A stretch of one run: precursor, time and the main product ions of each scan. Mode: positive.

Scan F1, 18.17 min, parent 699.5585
major (> 30 %): m/z 641.5319
moderate (5–30 %): m/z 172.1371, 202.1409, 210.1368, 256.2230, 278.2443, 280.2963, 292.2726, 293.2710, 294.1552, 296.1906, 310.2529, 328.2147, 354.2633, 355.1872, 362.3137, 402.3157, 519.3691, 601.5046, 640.8804, 681.5515, 682.3440

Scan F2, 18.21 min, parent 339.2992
major (> 30 %): m/z 267.2483, 339.2993
moderate (5–30 %): m/z 184.1201, 227.0321, 249.2517, 321.2213, 322.3172
minor (≤ 5 %): m/z 185.1109, 197.1887, 225.1447, 245.0350, 251.2773, 283.2864, 299.0693, 304.2712, 310.2227

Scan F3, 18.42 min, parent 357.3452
major (> 30 %): m/z 115.0385
moderate (5–30 %): m/z 92.9429, 106.8577, 123.9845, 131.9327, 202.7760, 206.0716, 206.9036, 228.2188, 237.2460, 247.9028, 251.9208, 274.1337, 287.0080, 296.2942, 339.2299, 340.1779

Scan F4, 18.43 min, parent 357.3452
major (> 30 %): m/z 245.1563, 339.2332
moderate (5–30 %): m/z 137.1277, 178.9582, 213.1922, 231.1028, 257.3083, 274.2263, 280.3287, 281.0928, 283.2315, 285.3514, 296.3633, 301.2018, 307.1831, 311.3032, 312.2445, 313.2158, 323.3826, 325.3326, 340.0300, 347.6716

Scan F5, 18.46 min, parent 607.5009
major (> 30 %): m/z 277.3093, 571.5551, 589.5345
moderate (5–30 %): m/z 183.9978, 185.0473, 194.1889, 210.1564, 214.9286, 245.1875, 249.1734, 267.3232, 278.3446, 313.3274, 314.9532, 327.3266, 483.4469, 489.5521, 491.7204, 551.6171, 568.8923, 579.6567, 590.8179

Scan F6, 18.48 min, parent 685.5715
major (> 30 %): m/z 355.1985, 356.0742, 429.1856, 430.1245, 609.5074, 627.4988, 667.4505
moderate (5–30 %): m/z 172.1197, 211.0421, 228.1991, 231.1521, 256.2132, 281.1591, 294.2941, 295.3327, 296.1513, 297.3058, 387.3853, 587.2969, 591.5007, 625.4252, 626.5150

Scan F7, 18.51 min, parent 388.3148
major (> 30 %): m/z 343.2294, 370.3230, 371.2776
moderate (5–30 %): m/z 152.9992, 163.0174, 261.1293, 300.2592, 311.1766, 312.1844, 325.2074, 328.3554, 332.1027, 342.3678, 352.4244, 358.3988
minor (≤ 5 %): m/z 164.9156, 213.0718, 215.2465, 283.2733, 317.9673, 341.1559, 353.2506

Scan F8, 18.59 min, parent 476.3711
major (> 30 %): m/z 415.2380, 433.2455
moderate (5–30 %): m/z 416.2381, 434.2278, 458.2971
minor (≤ 5 %): m/z 333.3233, 417.3255, 459.4198

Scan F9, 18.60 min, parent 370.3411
major (> 30 %): m/z 195.0353
moderate (5–30 %): m/z 106.0860, 116.9676, 268.9483, 310.9946, 328.0804
minor (≤ 5 %): m/z 107.0902, 192.8986, 193.2462, 329.0067

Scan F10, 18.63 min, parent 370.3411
major (> 30 %): m/z 310.3144, 325.2560, 328.1734, 352.3814
moderate (5–30 %): m/z 129.9530, 147.1092, 155.0665, 183.1951, 187.0347, 244.0370, 246.1498, 282.1276, 296.1414, 307.3834, 309.1666, 313.9455, 314.6581, 324.1910, 335.2383, 351.2210, 353.2266, 353.9023

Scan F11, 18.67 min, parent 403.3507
major (> 30 %): m/z 207.1856, 257.1770, 273.1600, 283.3104, 284.3458, 289.2284, 329.1680, 343.4253, 358.2712, 359.3064, 386.4297
moderate (5–30 %): m/z 181.1667, 213.1100, 219.0256, 233.0118, 276.2510, 293.2682, 331.1637, 357.1636, 367.2668, 368.4252, 371.0888

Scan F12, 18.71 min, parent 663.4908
major (> 30 %): m/z 366.2145, 607.3719
moderate (5–30 %): m/z 194.0755, 220.1886, 250.1563, 265.9611, 296.2225, 318.3605, 320.2328, 475.4172, 491.7300, 518.7576, 522.4427, 551.3344, 563.5246, 565.2116, 604.2440, 605.8026, 613.4010, 620.2827, 631.5272, 645.5809

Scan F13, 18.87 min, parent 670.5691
major (> 30 %): m/z 498.3098, 529.3660, 572.4209, 611.3013, 625.6154, 652.5200
moderate (5–30 %): m/z 252.0205, 255.2055, 296.2218, 307.2917, 341.3725, 364.3601, 391.2025, 437.3541, 462.9932, 482.4104, 496.8964, 571.4915, 583.3295, 614.4150, 627.7970, 653.4343

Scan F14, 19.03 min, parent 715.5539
major (> 30 %): m/z 657.5560
moderate (5–30 %): m/z 209.0658, 230.0753, 378.2300, 656.3151, 697.3868, 698.2941
minor (≤ 5 %): m/z 184.0220, 226.0970, 256.2274, 278.2208, 280.2828, 296.1832, 354.2871, 362.1959, 418.2800, 449.1497, 630.4587, 639.4394, 658.3512, 670.8730, 672.4806

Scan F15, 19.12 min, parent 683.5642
major (> 30 %): m/z 198.0812, 280.2192, 294.1939, 625.5108
moderate (5–30 %): m/z 172.0664, 210.0712, 211.0574, 212.1054, 228.1075, 242.1060, 256.1517, 269.1600, 276.2111, 277.1472, 286.1605, 292.1664, 296.1960, 354.2650, 355.2513, 386.2386, 607.4482, 624.6899

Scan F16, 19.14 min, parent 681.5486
major (> 30 %): m/z 623.4168
moderate (5–30 %): m/z 292.2202, 310.2979, 605.3927, 663.3922
minor (≤ 5 %): m/z 210.0318, 256.2464, 280.3246, 285.0599, 296.2832, 328.1384, 341.2538, 344.2534, 402.2695, 438.3601, 463.2858, 496.4020, 540.4523, 549.3235, 558.6757

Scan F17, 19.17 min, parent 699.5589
major (> 30 %): m/z 458.3453, 601.4167, 623.5611, 639.3910, 640.5333, 641.4366, 643.3276, 654.4841, 656.7164, 681.5928, 682.6430
moderate (5–30 %): m/z 184.0700, 245.0400, 281.0754, 290.2610, 358.0578, 481.3845, 530.2092, 589.4109, 590.1656, 603.4727, 614.1217

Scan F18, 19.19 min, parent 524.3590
major (> 30 %): m/z 463.2007, 506.3295
moderate (5–30 %): m/z 183.9956, 185.0128, 186.0155
minor (≤ 5 %): m/z 167.9541, 273.1654, 481.2576, 504.3757

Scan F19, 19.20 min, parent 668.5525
major (> 30 %): m/z 485.3217, 609.3145
moderate (5–30 %): m/z 146.9812, 172.1317, 184.0721, 190.1262, 212.1636, 219.8252, 267.8932, 295.2422, 314.8170, 397.3617, 608.8707
minor (≤ 5 %): m/z 120.8415, 157.8240

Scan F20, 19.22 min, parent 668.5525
major (> 30 %): m/z 523.3527, 609.3663, 612.6921, 626.4288, 650.0524
moderate (5–30 %): m/z 329.9330, 362.7997, 418.0364, 526.6282, 527.7583, 534.2172, 545.4297, 568.4002, 571.7065, 603.7479, 608.1169, 647.9578, 650.6837
minor (≤ 5 %): m/z 316.2597

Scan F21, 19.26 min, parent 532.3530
major (> 30 %): m/z 375.1704, 391.3100, 431.2330
moderate (5–30 %): m/z 389.3040, 390.3068, 487.2955
minor (≤ 5 %): m/z 93.0696, 95.0853, 121.1007, 319.1078, 532.3503

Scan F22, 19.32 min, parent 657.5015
major (> 30 %): m/z 209.0938, 597.5319, 599.4528, 640.4649
moderate (5–30 %): m/z 184.0105, 258.0701, 277.2350, 369.2517, 378.0219, 417.3126, 426.3593, 499.4781, 513.5513, 516.1429, 527.7305, 535.2535, 559.6837, 576.2328, 596.4691, 600.4349, 601.4204, 615.5113

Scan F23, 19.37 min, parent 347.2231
major (> 30 %): m/z 330.2351, 347.2245
moderate (5–30 %): m/z 170.1425, 204.0439, 206.0244, 264.0655, 331.1995
minor (≤ 5 %): m/z 138.8703, 208.1870, 215.0449, 265.1297, 329.2352

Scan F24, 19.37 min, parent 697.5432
major (> 30 %): m/z 219.1734, 596.2591, 652.3217
moderate (5–30 %): m/z 109.1010, 120.9654, 163.1111, 171.0803, 184.0728, 220.1764, 556.3931, 559.4167, 577.5176, 595.2551, 599.4999, 641.2000, 654.3705
minor (≤ 5 %): m/z 95.0853, 155.1057, 170.1166, 291.1962, 294.2413, 651.3113

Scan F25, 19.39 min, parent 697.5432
major (> 30 %): m/z 622.4063, 653.4049, 680.3961
moderate (5–30 %): m/z 183.9893, 342.2699, 445.5294, 447.3072, 466.4301, 528.6176, 573.6175, 574.5151, 599.5690, 600.4774, 603.2870, 604.2181, 636.6584, 639.3337, 640.2433, 654.5117, 662.3306, 679.4454, 681.6095

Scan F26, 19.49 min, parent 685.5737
major (> 30 %): m/z 430.0396, 609.5340, 627.5449
moderate (5–30 %): m/z 280.2527, 281.1859, 286.1230, 294.2093, 295.2349, 296.1928, 297.3000, 298.2700, 330.1608, 341.0363, 356.2993, 429.0827, 438.4964, 543.4455, 591.6364, 625.5950, 626.4951, 667.5048, 668.4509

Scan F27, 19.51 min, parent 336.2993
major (> 30 %): m/z 223.2616, 265.0557, 300.1179, 318.3559, 319.2336
moderate (5–30 %): m/z 125.0574, 135.1551, 170.0805, 212.1685, 249.0926, 253.9204, 266.3048, 267.3366, 291.2585, 292.9363, 294.2257, 301.2251, 305.2229, 319.8771
minor (≤ 5 %): m/z 250.9252

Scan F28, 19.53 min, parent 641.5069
major (> 30 %): m/z 172.9364, 193.1670, 231.0896, 265.3077, 266.2173, 302.8437, 310.3223, 316.2753, 328.1864, 390.2686, 392.3605, 419.1754, 428.0065, 449.1670, 513.2787, 544.3676, 548.3004, 554.2563, 556.4471, 597.0685, 598.1292, 613.5490

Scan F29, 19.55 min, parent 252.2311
major (> 30 %): m/z 122.8323, 176.0288, 182.1628, 207.1435, 210.2049, 223.9888, 234.1725, 235.1744
moderate (5–30 %): m/z 98.0663, 111.8817, 151.0222, 153.1898, 170.2007, 175.1044, 193.1690, 195.1721, 204.0818, 206.1772, 208.9831
minor (≤ 5 %): m/z 118.0040, 138.1444, 191.9418

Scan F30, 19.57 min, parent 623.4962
major (> 30 %): m/z 184.0727, 265.0075, 283.0180, 341.3035, 443.2516, 623.4982
moderate (5–30 %): m/z 176.9921, 185.0761, 203.0519, 357.0542, 381.2961, 461.2620, 605.3024
minor (≤ 5 %): m/z 128.9529, 292.2249

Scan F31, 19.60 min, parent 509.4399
major (> 30 %): m/z 422.2439, 491.2543
moderate (5–30 %): m/z 234.2792, 321.2565, 409.3735, 411.2469, 421.3589, 453.2431, 464.4226, 473.5342, 492.2560
minor (≤ 5 %): m/z 210.2107, 243.0326, 263.1742, 300.3032, 307.2510, 358.2190, 389.3773, 431.1120, 461.4994, 477.5495, 481.0778

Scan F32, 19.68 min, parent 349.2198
major (> 30 %): m/z 208.1047, 266.1314, 332.1859
moderate (5–30 %): m/z 170.1354, 267.0689, 333.2379
minor (≤ 5 %): m/z 144.1117, 194.2449, 205.9940, 207.0951, 210.0778, 222.1189, 234.2083, 264.2001, 285.1873, 292.0257, 320.3548, 331.2204

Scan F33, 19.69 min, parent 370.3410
major (> 30 %): m/z 195.0352
moderate (5–30 %): m/z 116.9674, 268.9498, 328.0804
minor (≤ 5 %): m/z 94.9254, 106.0847, 112.0724, 151.9002, 303.7728, 310.9973, 329.0082, 332.6823, 334.8989, 352.2505, 353.0407

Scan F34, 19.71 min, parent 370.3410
major (> 30 %): m/z 313.2151, 325.2155, 328.2198, 329.0978, 352.3099
moderate (5–30 %): m/z 200.1391, 205.2028, 213.1289, 215.0039, 239.0786, 240.9906, 262.1813, 270.1997, 271.0304, 281.0662, 282.0454, 283.2542, 300.8760, 308.9546, 310.3004, 314.0996, 353.2227

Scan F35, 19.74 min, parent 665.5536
major (> 30 %): m/z 180.0988, 184.0728, 194.1145, 223.1175, 352.2444
moderate (5–30 %): m/z 116.0527, 150.0885, 164.9198, 165.1124, 170.1166, 185.0762, 206.1150, 220.1300, 222.1096, 224.1246, 261.2209, 277.2164, 296.1440, 297.1488, 336.2508, 350.2295, 415.1085

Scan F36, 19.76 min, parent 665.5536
major (> 30 %): m/z 605.2653
moderate (5–30 %): m/z 148.9848, 159.0587, 217.1049, 237.1333, 381.2680, 445.3652, 465.3451, 505.1666, 512.5043, 513.3340, 524.3508, 525.5392, 534.5963, 541.4225, 542.4554, 552.3098, 578.2593, 581.0045, 601.7424, 606.3517, 609.4626

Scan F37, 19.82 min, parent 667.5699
major (> 30 %): m/z 609.3411
moderate (5–30 %): m/z 485.3994, 544.4880
minor (≤ 5 %): m/z 224.9958, 255.2357, 345.1685, 424.4688, 465.2723, 565.3829, 569.4374, 570.4299, 583.0247, 610.2791, 630.5924, 650.2330

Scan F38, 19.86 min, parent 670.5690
major (> 30 %): m/z 487.3370, 611.3278
moderate (5–30 %): m/z 128.9520, 146.9810, 184.0720, 232.1169, 245.9119, 255.2326, 280.1198, 373.8434, 485.3212, 486.3250, 487.2715, 555.3818
minor (≤ 5 %): m/z 97.9946, 110.1214

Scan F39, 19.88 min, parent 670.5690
major (> 30 %): m/z 573.4966, 611.3610, 612.4684, 652.4580, 653.4999
moderate (5–30 %): m/z 261.1798, 277.1426, 278.1825, 385.9130, 391.1529, 403.1924, 421.1277, 551.5401, 556.3721, 560.1140, 568.2803, 583.3748, 586.5225, 609.3024, 613.9775, 639.1826, 643.0555

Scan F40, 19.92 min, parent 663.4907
major (> 30 %): m/z 607.4135
moderate (5–30 %): m/z 183.9565, 366.1925, 368.3051, 392.1971, 395.3416, 423.1978, 435.2660, 465.2661, 509.0616, 512.3397, 513.1746, 524.1755, 645.3694, 646.3151
minor (≤ 5 %): m/z 397.1153, 478.3373, 532.5069, 562.4938, 565.4540, 617.7659, 621.1738

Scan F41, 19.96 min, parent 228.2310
major (> 30 %): m/z 169.9552, 210.0715, 211.1536
moderate (5–30 %): m/z 81.0678, 88.0857, 116.1103, 116.9676, 128.1226, 140.9649, 154.0593, 156.0313, 168.0577, 169.0993, 175.2047, 185.0302, 186.2072, 193.2404, 200.0493
minor (≤ 5 %): m/z 114.1502, 167.0688, 182.1898

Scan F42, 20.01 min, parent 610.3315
major (> 30 %): m/z 355.0689, 425.3251
moderate (5–30 %): m/z 149.0446, 159.0648, 221.0836, 239.0943, 281.0504, 285.0088, 299.0611, 341.3036, 400.9837, 415.0355, 464.2216, 525.2745, 554.2130
minor (≤ 5 %): m/z 154.0494, 167.0550, 184.0731, 344.9738, 354.2979, 418.9933, 549.1367

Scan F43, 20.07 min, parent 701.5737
major (> 30 %): m/z 390.2986, 560.5543, 603.4920, 614.4630, 657.8483, 658.5514, 683.4608
moderate (5–30 %): m/z 294.2664, 312.0490, 404.2172, 405.2186, 406.3114, 422.2829, 464.5478, 559.7344, 615.7488, 640.1116, 641.3818, 643.3079, 665.8559, 678.5881, 684.7618

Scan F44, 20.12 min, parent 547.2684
major (> 30 %): m/z 529.4016, 530.4627
moderate (5–30 %): m/z 221.0051, 239.2101, 281.9909, 293.2257, 320.2137, 339.2545, 375.1850, 376.1642, 393.2906, 406.3780, 435.2241, 451.4035, 461.3252, 465.4207, 475.4738, 485.3929, 503.1466, 512.5353, 528.5779, 538.4971

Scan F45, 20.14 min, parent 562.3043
major (> 30 %): m/z 421.3599, 433.3591, 504.3538, 517.4123, 519.3900, 544.3901
moderate (5–30 %): m/z 313.2802, 331.9039, 341.3177, 362.2959, 365.1591, 366.3431, 367.2948, 390.3566, 432.7116, 464.3921, 499.4135, 501.7446, 505.1074, 506.3269, 543.5183, 545.3516

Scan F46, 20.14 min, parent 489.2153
major (> 30 %): m/z 321.0276, 377.0897, 433.1520, 489.2143
moderate (5–30 %): m/z 117.0095, 147.0199
minor (≤ 5 %): m/z 165.0306, 175.0148, 241.0616, 347.0783, 454.3672, 455.3517

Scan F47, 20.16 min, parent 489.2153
major (> 30 %): m/z 377.0439, 433.1199
moderate (5–30 %): m/z 434.1151, 471.4036, 472.4174
minor (≤ 5 %): m/z 432.2983, 454.4158, 470.3163

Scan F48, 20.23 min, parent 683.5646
major (> 30 %): m/z 294.1713, 625.4154
moderate (5–30 %): m/z 172.0564, 193.0687, 210.0844, 276.1540, 277.1653, 280.2241, 292.1646, 296.1846, 316.1274, 354.2510, 369.2683, 386.2487, 607.4555
minor (≤ 5 %): m/z 155.1086, 170.1024, 228.1066, 259.2200, 293.1313, 312.2255, 623.9811

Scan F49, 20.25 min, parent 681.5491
major (> 30 %): m/z 623.4874
moderate (5–30 %): m/z 292.2070, 310.1691, 410.1949, 622.7859, 637.4277, 663.5113
minor (≤ 5 %): m/z 195.0249, 285.1407, 293.1478, 392.3524, 441.4116, 487.4634, 523.3694, 538.1780, 540.3525, 571.2733, 581.4705, 583.5582, 595.3795, 621.3674, 652.3342

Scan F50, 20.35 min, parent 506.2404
major (> 30 %): m/z 365.2976, 488.4086
moderate (5–30 %): m/z 181.0234, 184.0092, 201.1267, 221.1617, 240.0046, 250.1561, 264.0923, 283.1785, 284.0235, 302.3653, 305.2878, 312.1815, 373.3309, 386.1060, 390.2709, 423.1936, 443.3278, 447.3712, 461.3627, 489.3115

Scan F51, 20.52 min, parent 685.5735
major (> 30 %): m/z 429.0232, 430.0472, 609.6360, 627.5494, 667.3947
moderate (5–30 %): m/z 172.0807, 173.0871, 184.0848, 210.1791, 280.3319, 295.2334, 296.2955, 313.2548, 341.0691, 342.0317, 355.2737, 356.1960, 509.4235, 600.0864, 626.6969, 639.4957, 668.3165

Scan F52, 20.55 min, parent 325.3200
major (> 30 %): m/z 253.2166, 280.1802, 307.1721
moderate (5–30 %): m/z 99.0479, 137.1235, 193.0609, 217.2118, 235.1982, 283.1240, 289.1851, 290.1320, 308.2557
minor (≤ 5 %): m/z 189.1415, 237.1430, 255.1946, 271.1399, 275.1924, 279.2273, 281.0985, 282.3425, 295.0635, 297.2606

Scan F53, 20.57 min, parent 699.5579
major (> 30 %): m/z 601.6299, 641.3804
moderate (5–30 %): m/z 293.2411, 294.2342, 296.3311, 310.0075, 362.3437, 369.2282, 431.2206, 496.5873, 514.3987, 558.2453, 612.3652, 614.2360, 623.5087, 643.4351, 656.4297, 680.8792, 681.6533, 682.5990
minor (≤ 5 %): m/z 172.0079, 579.5533

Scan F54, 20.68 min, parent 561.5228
major (> 30 %): m/z 280.2271, 281.2560, 282.2279
moderate (5–30 %): m/z 246.2175, 264.2370, 364.2512, 365.3663, 543.3419
minor (≤ 5 %): m/z 245.2613, 265.2710, 501.3196, 544.7794

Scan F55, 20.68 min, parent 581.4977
major (> 30 %): m/z 435.2782, 537.5374, 563.4143
moderate (5–30 %): m/z 184.2213, 284.0942, 294.3192, 302.2113, 316.1388, 341.2622, 409.3933, 419.2688, 427.3922, 437.1946, 440.3698, 461.4449, 467.7986, 507.2393, 521.3712, 525.1882, 549.3626, 558.8521, 564.3361

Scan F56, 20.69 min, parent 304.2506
major (> 30 %): m/z 287.2859
moderate (5–30 %): m/z 161.0583, 163.0878, 166.1687, 179.1364, 185.0771, 191.2021, 203.1790, 234.2150, 269.2352, 286.2823
minor (≤ 5 %): m/z 123.0876, 208.1299

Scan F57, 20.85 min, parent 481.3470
major (> 30 %): m/z 409.3673, 421.2501
moderate (5–30 %): m/z 167.8891, 201.0832, 241.1123, 255.1753, 324.7546, 327.1897, 393.1101, 395.2653, 410.2439, 422.4237, 463.3627
minor (≤ 5 %): m/z 340.2263, 383.2228

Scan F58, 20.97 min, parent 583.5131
major (> 30 %): m/z 442.3396, 565.3866
moderate (5–30 %): m/z 141.9186, 219.0613, 226.2113, 337.2457, 341.2462, 423.4133, 441.2564, 443.3552, 444.1600, 453.3004, 466.9885, 473.1912, 485.3447, 498.2905, 507.2561, 509.4656, 523.2813, 566.4742
minor (≤ 5 %): m/z 538.4441, 574.4763

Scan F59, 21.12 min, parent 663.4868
major (> 30 %): m/z 194.1143, 220.1300
moderate (5–30 %): m/z 165.1121, 180.0989, 184.0725, 206.1144, 224.1251, 236.1247, 252.1198, 296.1451, 318.2393, 320.2549, 334.2347, 350.2295, 366.2242, 495.2618, 517.3960, 518.3993, 551.3267, 615.5013, 616.5080
minor (≤ 5 %): m/z 222.1087

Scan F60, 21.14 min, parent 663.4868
major (> 30 %): m/z 663.4874
moderate (5–30 %): m/z 517.5133, 518.4495, 534.4138, 551.2866, 565.4742, 603.5348, 607.4662, 616.5369
minor (≤ 5 %): m/z 194.1447, 318.2551, 334.2202, 341.2446, 398.2581, 447.4001, 491.5478, 505.2957, 605.3633, 608.6790, 615.5654, 631.3403, 645.4563

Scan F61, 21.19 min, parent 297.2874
major (> 30 %): m/z 279.2083, 280.2194
moderate (5–30 %): m/z 109.0961, 123.0053, 136.1451, 151.1921, 167.0450, 199.1691, 239.2458, 261.2845, 262.1355
minor (≤ 5 %): m/z 127.0206, 141.0431, 148.9929, 161.0228, 177.1038, 179.2215, 212.1629, 233.1681, 255.1260, 278.1886

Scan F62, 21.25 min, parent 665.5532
major (> 30 %): m/z 184.1067, 607.5811, 609.3128
moderate (5–30 %): m/z 333.0448, 337.2353, 448.4279, 465.6851, 524.3412, 532.3893, 535.0622, 542.3886, 543.0960, 577.2510, 580.0027, 583.3672, 589.3615, 606.4612, 621.4329, 622.4306, 637.9592, 647.2584, 648.5921

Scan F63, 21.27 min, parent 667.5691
major (> 30 %): m/z 582.2030, 591.6146, 609.4880, 623.1683, 631.4613, 649.4326
moderate (5–30 %): m/z 230.0952, 294.3622, 296.2729, 327.2958, 365.2690, 508.5634, 526.4341, 529.4313, 555.5560, 585.4258, 590.1076, 635.6191, 639.5010, 650.3702, 651.1262, 658.4577

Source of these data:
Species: Mus musculus
Instrument: LTQ Orbitrap Velos
This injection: time: 4 days; material: brain cortex; strain: C57BL/6J; treatment: wild-type West Nile virus; extract: MPLEx chloroform/methanol, lipid phase; method: LC-MS/MS lipidomics, positive mode, C18 150 mm
Dataset: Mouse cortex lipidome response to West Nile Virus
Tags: omics, lipidomics, WNV
MassIVE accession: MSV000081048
